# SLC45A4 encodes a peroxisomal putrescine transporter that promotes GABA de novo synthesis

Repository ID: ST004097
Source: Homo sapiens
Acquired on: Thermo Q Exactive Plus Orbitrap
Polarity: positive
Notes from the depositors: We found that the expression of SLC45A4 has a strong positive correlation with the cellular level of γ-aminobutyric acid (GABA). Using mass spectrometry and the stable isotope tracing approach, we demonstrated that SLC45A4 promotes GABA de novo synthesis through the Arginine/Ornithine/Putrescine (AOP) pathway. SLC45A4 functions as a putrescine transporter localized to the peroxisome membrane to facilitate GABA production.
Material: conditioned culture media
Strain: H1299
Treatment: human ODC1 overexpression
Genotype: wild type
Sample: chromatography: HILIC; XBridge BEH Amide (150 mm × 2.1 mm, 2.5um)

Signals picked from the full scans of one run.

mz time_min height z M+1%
341.317 1.20 8.5e4 - -
378.322 1.20 7.9e4 - -
810.551 1.20 7.4e4 2 78
227.201 1.20 7.3e4 - -
436.319 1.20 6.5e4 - -
383.279 1.20 5.7e4 - -
509.279 1.20 5.2e4 - -
422.348 1.21 7.3e4 - -
744.511 1.21 6.4e4 - -
438.343 1.21 1.8e5 - -
482.370 1.21 1.4e5 - -
526.396 1.21 1.3e5 - -
570.422 1.21 1.2e5 - -
407.302 1.21 1.2e5 - -
788.537 1.21 1.0e5 - -
832.563 1.21 8.3e4 - -
482.406 1.21 7.6e4 - -
424.364 1.21 7.2e4 - -
502.375 1.21 7.2e4 - -
466.374 1.21 6.8e4 - -
468.391 1.21 6.8e4 - -
453.168 1.21 5.5e4 - -
510.401 1.21 5.3e4 - -
403.101 1.21 4.7e4 - -
619.883 1.22 2.7e5 - -
615.942 1.22 2.1e5 - -
598.915 1.22 2.0e5 1 29
350.291 1.22 1.8e5 - -
612.942 1.22 1.6e5 - -
658.474 1.22 1.5e5 - -
460.270 1.22 1.5e5 - -
550.915 1.22 1.4e5 - -
702.500 1.22 1.2e5 - -
614.448 1.22 1.1e5 1 50
449.350 1.22 1.0e5 - -
573.912 1.22 1.0e5 - -
438.379 1.22 9.6e4 - -
786.522 1.22 9.4e4 - -
567.943 1.22 9.3e4 - -
495.869 1.22 8.0e4 - -
586.965 1.22 7.6e4 - -
854.577 1.22 6.7e4 - -
698.469 1.22 6.7e4 - -
834.579 1.22 5.7e4 - -
533.888 1.22 5.1e4 - -
214.988 1.22 2.9e5 - -
595.915 1.22 9.6e4 - -
577.873 1.22 7.3e4 - -
657.945 1.22 6.7e4 - -
610.932 1.22 6.5e4 - -
617.887 1.22 6.1e4 - -
556.886 1.22 6.0e4 - -
380.338 1.22 5.2e4 - -
470.333 1.22 5.0e4 - -
790.553 1.23 7.6e4 - -
709.492 1.23 2.1e5 1 34
796.543 1.23 1.9e5 1 46
753.520 1.23 1.4e5 1 33
256.014 1.23 1.3e5 - -
316.321 1.23 1.1e5 - -
593.939 1.23 9.4e4 - -
318.192 1.23 7.3e4 - -
668.823 1.23 7.0e4 - -
591.938 1.23 6.4e4 - -
613.943 1.23 5.1e4 - -
659.478 1.23 4.6e4 - -
228.196 1.24 2.4e5 - -
746.527 1.24 1.1e5 - -
840.569 1.24 1.1e5 - -
478.861 1.24 1.1e5 - -
490.330 1.24 1.0e5 - -
289.293 1.24 1.0e5 - -
574.913 1.24 9.9e4 - -
512.896 1.24 8.9e4 - -
468.317 1.24 8.1e4 - -
512.344 1.24 7.4e4 - -
830.548 1.24 7.3e4 - -
620.886 1.24 6.9e4 - -
742.496 1.24 6.7e4 - -
526.432 1.24 6.6e4 - -
301.213 1.24 4.5e4 - -
293.196 1.24 4.5e4 - -
129.019 1.24 4.6e4 - -
534.357 1.25 7.4e4 - -
451.315 1.25 5.3e4 - -
214.180 1.25 4.6e4 - -
284.331 1.27 4.6e4 - -
183.102 1.27 5.4e4 - -
84.056 1.27 5.1e4 - -
153.103 1.28 4.6e4 - -
183.052 1.28 4.9e4 - -
403.101 1.28 4.7e4 - -
140.068 1.28 4.5e4 - -
230.140 1.30 5.3e4 - -
239.089 1.30 5.0e4 - -
131.071 1.30 4.7e4 - -
623.417 1.31 6.3e4 - -
341.317 1.31 5.0e4 - -
609.402 1.31 1.9e5 2 57
667.443 1.31 1.3e5 2 53
711.470 1.31 1.3e5 2 65
733.483 1.31 1.3e5 2 79
550.916 1.31 1.3e5 - -
587.388 1.31 1.2e5 2 69
689.457 1.31 1.2e5 2 72
339.337 1.31 1.1e5 - -
751.126 1.31 7.7e4 - -
760.586 1.31 7.3e4 - -
565.376 1.31 7.1e4 2 61
799.522 1.31 6.8e4 - -
512.896 1.31 5.6e4 - -
601.404 1.31 4.7e4 - -
822.036 1.31 4.6e4 - -
619.883 1.32 2.2e5 - -
244.264 1.32 1.0e5 - -
478.860 1.32 9.5e4 - -
567.942 1.32 7.0e4 - -
610.932 1.32 6.9e4 - -
577.873 1.32 6.3e4 - -
574.913 1.32 6.3e4 - -
768.151 1.32 5.9e4 - -
324.202 1.32 5.6e4 - -
101.060 1.32 4.8e4 - -
653.428 1.32 2.7e5 2 76
631.414 1.32 2.5e5 2 59
763.493 1.32 2.3e5 2 83
777.509 1.32 8.4e4 2 86
164.079 1.32 4.9e4 - -
741.480 1.33 2.8e5 2 76
755.496 1.33 9.5e4 2 76
304.286 1.33 7.7e4 - -
645.431 1.33 6.6e4 - -
282.191 1.33 5.3e4 - -
369.224 1.33 6.0e4 - -
252.189 1.33 4.9e4 - -
785.506 1.34 1.7e5 2 82
807.520 1.34 1.3e5 2 77
612.941 1.34 1.1e5 - -
829.532 1.34 9.1e4 2 88
540.891 1.34 8.8e4 - -
703.575 1.34 7.6e4 - -
573.912 1.34 6.6e4 - -
495.869 1.34 6.0e4 - -
593.938 1.34 5.8e4 - -
586.965 1.34 4.8e4 - -
290.269 1.34 4.8e4 - -
588.959 1.35 2.7e5 1 21
524.372 1.35 2.5e5 1 35
522.356 1.35 1.7e5 1 31
536.886 1.35 6.6e4 - -
230.248 1.35 6.5e4 - -
591.939 1.35 5.8e4 - -
636.417 1.35 5.7e4 - -
716.938 1.35 1.2e5 - -
415.278 1.35 8.1e4 - -
437.291 1.35 6.9e4 - -
542.338 1.35 6.2e4 - -
481.317 1.35 5.4e4 - -
546.356 1.35 4.8e4 - -
459.304 1.36 7.6e4 - -
760.462 1.36 7.5e4 - -
548.365 1.36 6.2e4 - -
527.662 1.36 5.7e4 3 96
782.475 1.36 6.7e4 - -
205.147 1.36 6.0e4 - -
544.340 1.37 7.6e4 - -
694.423 1.37 2.3e5 2 63
628.885 1.37 2.1e5 2 44
716.436 1.37 2.0e5 - -
738.449 1.37 1.4e5 2 63
760.963 1.37 7.0e4 - -
592.391 1.37 5.8e4 - -
542.672 1.37 5.5e4 - -
672.911 1.38 1.9e5 2 44
180.102 1.38 9.4e4 - -
607.374 1.39 8.7e4 - -
183.010 1.39 6.2e4 - -
395.239 1.39 4.8e4 - -
210.019 1.40 1.2e5 - -
141.005 1.40 7.2e4 - -
94.066 1.40 5.0e4 - -
207.079 1.40 4.8e4 - -
319.137 1.41 8.6e4 - -
443.273 1.41 7.4e4 - -
465.286 1.41 5.8e4 - -
539.341 1.41 5.6e4 - -
487.299 1.41 5.4e4 - -
338.968 1.41 5.2e4 - -
237.145 1.41 4.6e4 - -
140.046 1.41 4.6e4 - -
518.318 1.41 2.7e5 2 51
153.206 1.41 2.1e5 - -
372.223 1.41 1.4e5 - -
98.976 1.41 8.6e4 - -
473.302 1.41 8.5e4 - -
300.646 1.41 6.8e4 - -
517.328 1.41 4.7e4 - -
241.011 1.41 4.5e4 - -
239.978 1.42 1.7e5 - -
135.177 1.42 1.4e5 - -
154.005 1.42 1.1e5 - -
451.289 1.42 8.4e4 - -
291.972 1.42 6.0e4 - -
241.061 1.42 5.3e4 - -
177.039 1.42 5.1e4 - -
112.113 1.42 2.8e5 - -
496.305 1.42 2.0e5 - -
474.291 1.42 1.7e5 - -
147.163 1.42 1.4e5 - -
250.995 1.42 1.3e5 - -
157.170 1.42 1.2e5 - -
194.041 1.42 1.0e5 - -
339.018 1.42 9.5e4 - -
495.315 1.42 9.2e4 - -
182.026 1.42 8.5e4 - -
186.996 1.42 8.3e4 - -
183.025 1.42 7.5e4 - -
160.181 1.42 7.4e4 - -
199.999 1.42 7.0e4 - -
72.082 1.42 6.9e4 - -
421.260 1.42 6.5e4 - -
230.140 1.42 5.0e4 - -
163.100 1.42 4.8e4 - -
133.983 1.43 2.1e5 - -
158.013 1.43 1.3e5 - -
140.068 1.43 1.1e5 - -
229.013 1.43 9.3e4 - -
585.360 1.43 8.4e4 - -
208.075 1.43 6.4e4 - -
78.119 1.43 5.6e4 - -
235.118 1.43 5.3e4 - -
158.118 1.43 4.8e4 - -
185.021 1.43 2.2e5 - -
128.954 1.43 1.3e5 - -
201.074 1.43 8.8e4 - -
138.066 1.43 4.6e4 - -
265.177 1.44 2.4e5 - -
416.250 1.44 1.1e5 - -
452.278 1.44 9.5e4 - -
201.997 1.44 8.4e4 - -
158.996 1.44 7.6e4 - -
202.056 1.44 6.3e4 - -
541.334 1.44 5.7e4 - -
736.433 1.44 5.6e4 - -
86.061 1.44 4.7e4 - -
119.086 1.44 4.7e4 - -
240.066 1.44 4.6e4 - -
183.062 1.45 2.3e5 - -
206.028 1.45 1.9e5 - -
247.004 1.45 1.2e5 - -
474.793 1.45 7.2e4 - -
305.157 1.45 7.1e4 - -
234.170 1.45 6.9e4 - -
289.126 1.45 6.7e4 - -
356.991 1.45 5.2e4 - -
226.034 1.45 4.8e4 - -
226.165 1.45 4.6e4 - -
166.055 1.45 1.6e5 - -
323.040 1.45 9.1e4 - -
178.994 1.45 6.7e4 - -
305.146 1.45 4.7e4 - -
262.982 1.46 2.3e5 - -
275.110 1.46 1.8e5 - -
124.024 1.46 1.6e5 - -
297.991 1.46 1.1e5 - -
245.100 1.46 1.1e5 - -
430.265 1.46 1.0e5 - -
648.381 1.46 9.2e4 - -
496.806 1.46 9.1e4 - -
270.040 1.46 8.7e4 - -
173.129 1.46 7.3e4 - -
377.234 1.46 7.1e4 - -
124.076 1.46 6.1e4 - -
229.987 1.46 5.3e4 - -
432.281 1.46 2.6e5 - -
358.208 1.46 1.5e5 - -
158.165 1.46 1.5e5 - -
564.360 1.46 1.3e5 - -
223.059 1.46 1.3e5 - -
608.386 1.46 1.1e5 - -
402.234 1.46 1.1e5 - -
429.275 1.46 9.6e4 - -
604.354 1.46 8.7e4 - -
652.412 1.46 8.1e4 - -
692.407 1.46 7.5e4 - -
218.023 1.46 7.0e4 - -
309.218 1.46 6.6e4 - -
100.051 1.46 6.1e4 - -
525.307 1.46 6.0e4 - -
185.046 1.46 5.2e4 - -
161.165 1.46 4.9e4 - -
204.016 1.46 4.8e4 - -
386.239 1.46 4.7e4 - -
503.294 1.46 4.7e4 - -
250.058 1.46 4.6e4 - -
218.034 1.47 1.4e5 - -
139.018 1.47 1.2e5 - -
241.973 1.47 8.0e4 - -
253.176 1.47 7.5e4 - -
253.128 1.47 7.5e4 - -
322.213 1.47 6.6e4 - -
516.302 1.47 6.6e4 - -
214.998 1.47 6.3e4 - -
235.018 1.47 6.2e4 - -
547.320 1.47 5.6e4 - -
490.286 1.47 5.4e4 - -
260.044 1.47 1.8e5 - -
231.084 1.47 1.6e5 - -
520.334 1.47 1.5e5 1 31
256.024 1.47 1.0e5 - -
257.179 1.47 7.2e4 - -
407.262 1.47 6.7e4 - -
323.197 1.47 6.1e4 - -
332.991 1.47 5.7e4 - -
115.062 1.48 6.3e4 - -
186.043 1.48 6.2e4 - -
433.284 1.48 5.4e4 - -
314.181 1.48 2.0e5 - -
476.307 1.48 1.9e5 - -
105.043 1.48 1.5e5 - -
127.123 1.48 1.1e5 - -
446.260 1.48 7.7e4 - -
134.118 1.48 5.9e4 - -
131.071 1.48 5.9e4 - -
103.087 1.48 4.9e4 - -
248.170 1.49 1.1e5 - -
146.019 1.49 8.4e4 - -
158.118 1.49 4.9e4 - -
245.043 1.49 4.8e4 - -
261.131 1.50 1.7e5 - -
117.030 1.50 5.2e4 - -
155.118 1.51 4.7e4 - -
270.155 1.52 1.9e5 - -
144.102 1.52 9.4e4 - -
116.046 1.52 6.3e4 - -
252.171 1.52 6.1e4 - -
111.067 1.52 6.0e4 - -
477.310 1.52 6.0e4 - -
569.334 1.52 5.7e4 - -
94.066 1.52 5.0e4 - -
156.102 1.52 4.7e4 - -
318.264 1.52 5.8e4 - -
218.108 1.52 5.3e4 - -
168.102 1.52 5.1e4 - -
560.329 1.53 8.7e4 - -
226.144 1.53 6.0e4 - -
138.055 1.53 5.2e4 - -
76.076 1.53 5.7e4 - -
126.066 1.53 4.8e4 - -
345.232 1.54 9.2e4 - -
224.128 1.54 7.8e4 - -
202.180 1.54 6.6e4 - -
723.513 1.54 6.4e4 - -
197.122 1.54 5.0e4 - -
591.347 1.54 5.8e4 - -
224.980 1.54 5.4e4 - -
240.152 1.56 6.1e4 - -
610.932 1.56 1.9e5 1 35
116.107 1.56 5.8e4 - -
175.097 1.56 4.7e4 - -
139.087 1.56 4.6e4 - -
152.071 1.57 5.4e4 - -
828.678 1.57 5.3e4 - -
280.954 1.58 1.3e5 - -
799.765 1.58 9.1e4 - -
116.071 1.58 7.4e4 - -
593.905 1.58 5.8e4 - -
282.155 1.58 5.8e4 - -
254.124 1.58 5.6e4 - -
357.283 1.59 4.7e4 - -
169.127 1.60 5.1e4 - -
402.211 1.60 4.6e4 - -
428.250 1.62 4.8e4 - -
183.052 1.62 4.5e4 - -
75.045 1.62 1.2e5 - -
96.056 1.62 4.8e4 - -
203.934 1.63 5.9e4 - -
232.014 1.63 5.6e4 - -
289.126 1.63 5.1e4 - -
162.907 1.63 1.3e5 - -
357.283 1.65 5.0e4 - -
141.005 1.65 4.7e4 - -
571.505 1.65 4.6e4 - -
612.960 1.65 1.9e5 - -
587.928 1.65 1.2e5 - -
342.239 1.65 6.1e4 - -
233.994 1.65 5.6e4 - -
472.276 1.65 5.6e4 - -
312.166 1.65 5.6e4 - -
310.130 1.65 5.2e4 - -
74.061 1.66 8.0e4 - -
666.827 1.66 7.0e4 - -
228.020 1.66 6.2e4 - -
197.001 1.66 4.8e4 - -
146.081 1.66 4.7e4 - -
152.107 1.67 4.6e4 - -
526.911 1.68 1.1e5 - -
683.853 1.68 5.0e4 - -
618.890 1.68 6.6e4 - -
385.278 1.68 5.5e4 - -
